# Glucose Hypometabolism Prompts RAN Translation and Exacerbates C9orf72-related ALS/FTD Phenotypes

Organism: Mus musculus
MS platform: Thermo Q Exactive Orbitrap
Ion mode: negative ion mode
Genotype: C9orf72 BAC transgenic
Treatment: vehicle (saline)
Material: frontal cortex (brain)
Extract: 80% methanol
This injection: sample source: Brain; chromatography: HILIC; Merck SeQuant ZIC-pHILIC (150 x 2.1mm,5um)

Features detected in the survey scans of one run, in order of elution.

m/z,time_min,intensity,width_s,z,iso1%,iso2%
125.044,10.08,2.6e4,126,-,-,-
250.986,10.08,2.5e4,15,-,-,-
327.046,10.08,2.5e4,5,-,-,-
100.985,10.08,2.3e4,19,-,-,-
468.958,10.08,2.3e4,14,-,-,-
574.962,10.08,1.9e4,5,-,-,-
518.923,10.08,1.8e4,10,-,-,-
238.050,10.08,1.6e4,6,-,-,-
364.985,10.10,8.2e4,19,-,-,-
437.070,10.10,5.9e4,9,-,-,-
401.057,10.10,4.9e4,20,-,-,-
226.039,10.10,2.6e4,10,-,-,-
214.968,10.10,2.0e4,9,-,-,-
229.071,10.10,1.9e4,26,-,-,-
376.136,10.10,1.7e4,5,-,-,-
116.928,10.12,7.5e4,23,-,-,-
119.039,10.12,4.1e4,7,-,-,-
192.911,10.12,2.6e4,17,-,-,-
129.092,10.12,2.5e4,89,-,-,-
119.001,10.12,2.3e4,97,-,-,-
128.040,10.12,2.2e4,5,-,-,-
128.071,10.12,2.1e4,10,-,-,-
313.113,10.14,1.6e5,6,-,-,-
397.004,10.14,8.5e4,7,-,-,-
453.927,10.14,5.9e4,5,-,-,-
152.996,10.14,5.1e4,11,-,-,-
365.135,10.14,4.5e4,11,-,-,-
214.832,10.14,2.3e4,9,-,-,-
487.178,10.14,2.3e4,7,-,-,-
320.091,10.14,2.1e4,10,-,-,-
115.051,10.14,2.0e4,23,-,-,-
181.062,10.14,2.0e4,16,-,-,-
169.050,10.14,1.9e4,7,-,-,-
117.039,10.14,1.9e4,6,-,-,-
185.118,10.14,1.8e4,16,-,-,-
401.130,10.16,6.8e4,10,-,-,-
149.045,10.16,6.6e4,10,-,-,-
460.109,10.16,5.4e4,5,-,-,-
202.072,10.16,4.0e4,16,-,-,-
357.939,10.16,3.8e4,7,-,-,-
341.109,10.16,3.7e4,12,-,-,-
193.024,10.16,3.6e4,32,-,-,-
308.032,10.16,3.1e4,13,-,-,-
155.071,10.16,2.9e4,135,-,-,-
216.087,10.16,2.6e4,12,-,-,-
256.991,10.16,2.5e4,39,-,-,-
237.008,10.16,2.4e4,6,-,-,-
238.108,10.16,2.2e4,8,-,-,-
131.023,10.16,2.1e4,6,-,-,-
158.989,10.16,2.0e4,14,-,-,-
217.071,10.16,1.7e4,9,-,-,-
418.000,10.18,1.1e5,6,-,-,-
439.055,10.18,9.1e4,6,-,-,-
191.056,10.18,8.0e4,15,-,-,-
543.015,10.18,7.0e4,4,-,-,-
286.978,10.18,5.3e4,28,-,-,-
279.077,10.18,5.0e4,7,-,-,-
245.114,10.18,4.7e4,8,-,-,-
396.018,10.18,4.3e4,10,-,-,-
419.957,10.18,4.2e4,5,-,-,-
155.035,10.18,3.1e4,7,-,-,-
122.025,10.20,2.0e5,10,-,-,-
521.033,10.20,1.7e5,20,-,-,-
156.001,10.20,1.7e5,202,-,-,-
123.999,10.20,1.5e5,14,-,-,-
401.946,10.20,1.2e5,11,-,-,-
273.000,10.20,7.0e4,25,-,-,-
257.078,10.20,4.9e4,5,-,-,-
411.983,10.20,3.7e4,10,-,-,-
303.051,10.20,3.7e4,18,-,-,-
341.979,10.20,3.6e4,5,-,-,-
243.038,10.20,3.5e4,14,-,-,-
172.098,10.20,2.6e4,17,-,-,-
187.061,10.22,6.1e4,54,-,-,-
127.005,10.22,5.8e4,5,-,-,-
161.056,10.22,3.9e4,6,-,-,-
228.068,10.22,3.2e4,17,-,-,-
106.979,10.22,2.8e4,8,-,-,-
145.071,10.24,1.1e5,8,-,-,-
299.027,10.24,8.6e4,18,-,-,-
211.001,10.24,8.2e4,10,-,-,-
307.067,10.24,7.6e4,7,-,-,-
167.043,10.24,7.4e4,10,-,-,-
101.072,10.24,7.0e4,9,-,-,-
336.105,10.24,5.9e4,10,-,-,-
391.020,10.24,3.6e4,40,-,-,-
294.993,10.26,1.9e5,14,-,-,-
646.048,10.26,9.5e4,20,-,-,-
103.004,10.26,7.6e4,15,-,-,-
181.038,10.26,6.2e4,12,-,-,-
128.007,10.26,5.2e4,12,-,-,-
145.302,10.26,5.1e4,12,-,-,-
811.586,10.26,4.9e4,11,-,-,-
182.987,10.26,2.1e4,12,-,-,-
403.943,10.26,1.6e4,9,-,-,-
205.071,10.28,1.2e5,13,-,-,-
999.109,10.28,8.0e4,9,-,-,-
106.981,10.28,6.8e4,11,-,-,-
164.071,10.28,5.7e4,48,-,-,-
144.823,10.28,5.6e4,11,-,-,-
812.585,10.28,4.4e4,9,-,-,-
113.048,10.28,2.6e4,52,-,-,-
97.040,10.28,2.4e4,8,-,-,-
241.049,10.28,2.4e4,8,-,-,-
219.175,10.28,1.6e4,8,-,-,-
936.601,10.30,6.1e4,5,1,71,-
293.997,10.30,4.8e4,12,-,-,-
109.029,10.30,1.5e4,7,-,-,-
874.094,10.32,2.0e5,13,1,45,36
145.017,10.32,1.9e5,5,-,-,-
84.045,10.32,1.5e5,12,-,-,-
156.998,10.32,1.4e5,189,-,-,-
157.006,10.32,5.1e4,101,-,-,-
374.036,10.34,1.5e5,11,-,-,-
124.022,10.34,1.5e5,12,-,-,-
250.020,10.34,1.4e5,11,-,-,-
125.900,10.34,9.1e4,17,-,-,-
102.059,10.34,5.9e4,12,-,-,-
189.076,10.34,5.7e4,8,-,-,-
281.996,10.34,4.7e4,13,-,-,-
93.972,10.34,1.9e4,8,-,-,-
124.016,10.36,1.9e5,13,-,-,-
122.025,10.36,1.8e5,5,-,-,-
335.095,10.36,5.5e4,20,-,-,-
115.051,10.36,4.0e4,10,-,-,-
249.126,10.36,3.5e4,8,-,-,-
118.918,10.38,1.1e5,17,-,-,-
164.000,10.38,9.1e4,18,-,-,-
382.074,10.38,7.9e4,12,-,-,-
239.140,10.38,5.3e4,22,-,-,-
147.068,10.38,5.0e4,5,-,-,-
507.089,10.38,4.7e4,7,-,-,-
103.053,10.38,4.7e4,12,-,-,-
102.083,10.38,4.5e4,12,-,-,-
180.030,10.38,4.4e4,11,-,-,-
202.072,10.38,3.4e4,17,-,-,-
185.118,10.38,3.0e4,21,-,-,-
329.124,10.38,2.0e4,6,-,-,-
415.102,10.40,1.5e5,11,1,19,-
136.991,10.40,1.5e5,153,-,-,-
896.077,10.40,7.9e4,8,-,-,-
221.984,10.40,6.6e4,15,-,-,-
290.088,10.40,5.4e4,10,-,-,-
135.050,10.40,3.5e4,7,-,-,-
138.031,10.40,3.3e4,8,-,-,-
300.019,10.40,3.2e4,15,-,-,-
288.120,10.40,3.1e4,10,-,-,-
141.056,10.40,2.7e4,25,-,-,-
403.555,10.42,1.6e5,12,2,33,-
771.062,10.42,8.0e4,19,-,-,-
158.910,10.42,4.5e4,4,-,-,-
254.033,10.42,4.5e4,25,-,-,-
166.044,10.42,3.2e4,8,-,-,-
279.076,10.42,2.8e4,11,-,-,-
127.997,10.42,2.6e4,12,-,-,-
284.267,10.42,2.4e4,26,-,-,-
220.082,10.42,2.2e4,15,-,-,-
315.050,10.44,1.0e5,26,-,-,-
125.900,10.44,8.2e4,12,-,-,-
127.897,10.44,3.8e4,43,-,-,-
149.944,10.44,2.5e4,22,-,-,-
346.055,10.44,2.4e4,7,-,-,-
305.081,10.44,2.4e4,12,-,-,-
122.025,10.46,1.7e5,34,-,-,-
314.018,10.46,1.3e5,29,-,-,-
124.045,10.46,1.2e5,11,-,-,-
364.092,10.46,5.5e4,17,-,-,-
318.038,10.46,3.9e4,11,-,-,-
119.976,10.46,3.7e4,16,-,-,-
793.044,10.46,3.5e4,7,-,-,-
140.986,10.46,3.4e4,27,-,-,-
122.976,10.46,3.3e4,12,-,-,-
158.126,10.46,3.1e4,13,-,-,-
523.029,10.46,2.9e4,18,-,-,-
668.029,10.46,2.7e4,6,-,-,-
159.102,10.46,2.5e4,16,-,-,-
214.832,10.46,2.4e4,15,-,-,-
138.056,10.46,2.4e4,46,-,-,-
323.969,10.46,2.4e4,8,-,-,-
196.028,10.46,2.4e4,14,-,-,-
341.979,10.46,2.4e4,10,-,-,-
256.020,10.46,2.2e4,21,-,-,-
808.118,10.46,2.0e4,11,-,-,-
181.062,10.46,2.0e4,16,-,-,-
123.020,10.48,1.0e5,61,-,-,-
199.001,10.48,6.0e4,11,-,-,-
357.939,10.48,4.4e4,16,-,-,-
125.047,10.48,3.8e4,36,-,-,-
89.021,10.48,3.7e4,37,-,-,-
154.051,10.48,3.7e4,46,-,-,-
490.049,10.48,2.8e4,9,-,-,-
500.125,10.48,2.8e4,7,-,-,-
479.923,10.48,2.5e4,9,-,-,-
139.040,10.48,2.1e4,19,-,-,-
100.004,10.50,9.9e4,204,-,-,-
143.046,10.50,7.4e4,16,-,-,-
543.015,10.50,5.2e4,7,-,-,-
170.046,10.50,4.8e4,56,-,-,-
320.026,10.50,4.4e4,15,-,-,-
236.953,10.50,4.2e4,21,-,-,-
119.038,10.50,4.0e4,27,-,-,-
166.975,10.50,3.3e4,9,-,-,-
128.040,10.50,3.2e4,10,-,-,-
166.029,10.50,2.9e4,9,-,-,-
207.014,10.50,2.3e4,20,-,-,-
119.001,10.50,2.3e4,22,-,-,-
218.006,10.50,2.3e4,20,-,-,-
291.027,10.50,2.2e4,18,-,-,-
128.046,10.50,2.0e4,17,-,-,-
173.082,10.52,8.3e4,12,-,-,-
255.019,10.52,7.3e4,18,-,-,-
174.992,10.52,7.2e4,27,-,-,-
418.000,10.52,7.0e4,9,-,-,-
264.109,10.52,5.5e4,12,-,-,-
419.957,10.52,3.7e4,12,-,-,-
168.043,10.52,3.7e4,11,-,-,-
116.046,10.52,3.4e4,11,-,-,-
439.054,10.52,3.4e4,6,-,-,-
229.071,10.52,2.9e4,27,-,-,-
133.052,10.52,2.7e4,26,-,-,-
172.061,10.52,2.6e4,10,-,-,-
143.021,10.52,2.1e4,7,-,-,-
165.030,10.52,2.1e4,50,-,-,-
215.092,10.52,2.1e4,16,-,-,-
92.975,10.52,2.0e4,20,-,-,-
191.010,10.52,2.0e4,9,-,-,-
168.066,10.52,1.9e4,9,-,-,-
126.019,10.54,1.1e5,100,-,-,-
263.070,10.54,8.6e4,12,-,-,-
119.030,10.54,3.5e4,17,-,-,-
119.040,10.54,3.2e4,9,-,-,-
132.982,10.54,3.1e4,15,-,-,-
237.950,10.54,3.0e4,17,-,-,-
482.063,10.54,2.8e4,10,-,-,-
159.041,10.54,2.0e4,12,-,-,-
466.123,10.56,1.5e5,18,1,20,-
313.931,10.56,1.0e5,17,-,-,-
234.033,10.56,4.4e4,21,-,-,-
207.030,10.56,3.8e4,51,-,-,-
213.049,10.56,3.5e4,9,-,-,-
308.995,10.56,3.4e4,12,-,-,-
292.946,10.56,3.2e4,11,-,-,-
218.030,10.56,3.1e4,28,-,-,-
271.105,10.56,2.7e4,20,-,-,-
127.998,10.56,2.6e4,17,-,-,-
179.045,10.56,2.5e4,17,-,-,-
140.046,10.56,2.3e4,19,-,-,-
151.026,10.56,2.0e4,22,-,-,-
323.073,10.58,1.6e5,9,-,-,-
278.043,10.58,5.3e4,9,-,-,-
787.116,10.58,3.7e4,7,-,-,-
306.011,10.58,3.5e4,7,-,-,-
234.976,10.58,2.8e4,14,-,-,-
431.091,10.58,2.4e4,13,-,-,-
450.948,10.58,2.3e4,11,-,-,-
138.987,10.58,1.9e4,16,-,-,-
256.049,10.60,1.3e5,23,-,-,-
173.957,10.60,1.2e5,15,-,-,-
540.053,10.60,9.5e4,11,-,-,-
305.062,10.60,8.5e4,9,-,-,-
453.927,10.60,8.4e4,14,1,22,-
247.990,10.60,7.0e4,9,-,-,-
116.929,10.60,4.7e4,15,-,-,-
95.025,10.60,4.6e4,39,-,-,-
120.012,10.60,3.4e4,38,-,-,-
126.056,10.60,3.0e4,27,-,-,-
248.041,10.60,2.8e4,6,-,-,-
300.968,10.60,2.7e4,11,-,-,-
223.020,10.60,2.6e4,12,-,-,-
246.958,10.60,2.5e4,10,-,-,-
327.057,10.60,2.3e4,15,-,-,-
155.008,10.60,2.1e4,15,-,-,-
809.098,10.60,1.9e4,6,-,-,-
174.954,10.63,9.4e4,14,-,-,-
154.947,10.63,9.2e4,17,-,-,-
401.057,10.63,8.6e4,14,-,-,-
110.976,10.63,7.9e4,9,-,-,-
381.031,10.63,7.4e4,12,-,-,-
341.108,10.63,7.1e4,32,-,-,-
272.883,10.63,5.6e4,22,-,-,-
179.035,10.63,5.0e4,208,-,-,-
195.906,10.63,4.7e4,25,-,-,-
253.031,10.63,4.5e4,18,-,-,-
233.978,10.63,4.4e4,12,-,-,-
176.056,10.63,3.9e4,31,-,-,-
250.986,10.63,3.4e4,10,-,-,-
397.004,10.63,3.2e4,15,-,-,-
399.064,10.63,3.1e4,7,-,-,-
284.941,10.63,2.8e4,5,-,-,-
152.071,10.63,2.8e4,17,-,-,-
347.025,10.63,2.7e4,6,-,-,-
372.096,10.63,2.5e4,6,-,-,-
300.039,10.63,2.5e4,22,-,-,-
265.020,10.63,2.4e4,9,-,-,-
129.092,10.63,2.4e4,25,-,-,-
397.994,10.63,2.1e4,6,-,-,-
406.075,10.65,1.6e5,7,-,-,-
339.063,10.65,1.3e5,11,-,-,-
361.045,10.65,1.1e5,10,-,-,-
440.946,10.65,5.5e4,26,-,-,-
214.058,10.65,4.4e4,9,-,-,-
365.036,10.65,4.0e4,12,-,-,-
382.099,10.65,2.8e4,6,-,-,-
125.044,10.65,2.4e4,44,-,-,-
189.040,10.65,2.3e4,15,-,-,-
95.980,10.65,1.8e4,15,-,-,-
296.051,10.67,1.7e5,7,-,-,-
440.155,10.67,8.5e4,7,-,-,-
377.002,10.67,6.1e4,12,-,-,-
387.078,10.67,5.0e4,10,-,-,-
395.012,10.67,4.4e4,9,-,-,-
318.022,10.67,3.8e4,11,-,-,-
161.057,10.67,2.5e4,15,-,-,-
215.046,10.67,2.3e4,9,-,-,-
129.031,10.67,2.1e4,27,-,-,-
465.991,10.69,1.3e5,9,1,19,-
429.104,10.69,1.2e5,9,-,-,-
278.051,10.69,1.0e5,12,-,-,-
231.098,10.69,9.0e4,22,-,-,-
369.016,10.69,8.5e4,11,-,-,-
451.086,10.69,7.5e4,9,-,-,-
556.164,10.69,7.3e4,11,-,-,-
125.900,10.69,6.9e4,9,-,-,-
446.993,10.69,5.1e4,11,-,-,-
321.130,10.69,4.4e4,14,-,-,-
378.055,10.69,3.4e4,6,-,-,-
396.000,10.69,2.9e4,6,-,-,-
119.069,10.69,2.5e4,50,-,-,-
190.051,10.71,4.6e4,17,-,-,-
186.038,10.71,4.4e4,6,-,-,-
356.103,10.71,2.9e4,9,-,-,-
202.026,10.71,2.3e4,10,-,-,-
406.902,10.73,3.3e4,25,-,-,-
115.015,10.73,3.0e4,58,-,-,-
284.974,10.73,2.6e4,11,-,-,-
272.007,10.75,1.7e5,9,-,-,-
454.171,10.75,5.5e4,11,-,-,-
233.924,10.75,4.4e4,12,-,-,-
239.899,10.75,4.1e4,7,-,-,-
237.902,10.75,3.3e4,6,-,-,-
159.056,10.75,3.1e4,11,-,-,-
112.015,10.75,3.0e4,38,-,-,-
275.054,10.75,3.0e4,7,-,-,-
364.889,10.77,1.1e5,10,-,-,-
140.072,10.77,8.2e4,56,-,-,-
355.978,10.77,6.3e4,12,-,-,-
181.038,10.77,5.5e4,12,-,-,-
274.004,10.77,5.5e4,7,-,-,-
182.013,10.77,5.4e4,11,-,-,-
329.965,10.77,4.0e4,5,-,-,-
119.039,10.77,3.9e4,58,-,-,-
155.071,10.77,3.5e4,55,-,-,-
183.963,10.77,3.4e4,9,-,-,-
299.103,10.77,3.3e4,9,-,-,-
269.014,10.77,2.9e4,11,-,-,-
339.005,10.77,2.5e4,11,-,-,-
87.045,10.77,2.3e4,25,-,-,-
314.881,10.79,1.5e5,10,-,-,-
226.984,10.79,1.4e5,11,-,-,-
181.966,10.79,1.1e5,10,-,-,-
268.901,10.79,9.8e4,10,-,-,-
442.962,10.79,8.8e4,22,-,-,-
310.882,10.79,8.8e4,9,-,-,-
140.012,10.79,8.2e4,9,-,-,-
72.009,10.79,7.8e4,14,-,-,-
289.908,10.79,7.5e4,11,-,-,-
316.878,10.79,7.4e4,7,-,-,-
176.826,10.79,6.9e4,7,-,-,-
192.958,10.79,6.5e4,15,-,-,-
278.999,10.79,6.5e4,12,-,-,-
290.906,10.79,5.8e4,10,-,-,-
366.885,10.79,5.1e4,10,-,-,-
270.898,10.79,4.7e4,10,-,-,-
310.902,10.79,4.4e4,19,-,-,-
193.023,10.79,4.2e4,36,-,-,-
166.022,10.79,3.7e4,26,-,-,-
240.112,10.79,3.4e4,5,-,-,-
155.065,10.79,3.3e4,7,-,-,-
171.832,10.79,3.2e4,15,-,-,-
223.997,10.79,2.5e4,6,-,-,-
172.025,10.79,2.2e4,10,-,-,-
157.062,10.79,2.1e4,43,-,-,-
312.884,10.81,1.2e5,10,-,-,-
275.092,10.81,1.2e5,7,-,-,-
123.045,10.81,1.0e5,22,-,-,-
161.994,10.81,9.9e4,10,-,-,-
212.062,10.81,7.6e4,7,-,-,-
313.880,10.81,7.5e4,9,-,-,-
297.073,10.81,7.3e4,7,-,-,-
364.129,10.81,7.1e4,12,-,-,-
285.986,10.81,6.9e4,10,-,-,-
311.883,10.81,5.9e4,10,-,-,-
250.093,10.81,5.6e4,11,-,-,-
136.891,10.81,5.5e4,15,-,-,-
152.996,10.81,5.3e4,21,-,-,-
228.981,10.81,5.0e4,6,-,-,-
279.997,10.81,5.0e4,12,-,-,-
277.086,10.81,4.8e4,35,-,-,-
303.997,10.81,4.4e4,9,-,-,-
248.054,10.81,4.2e4,11,-,-,-
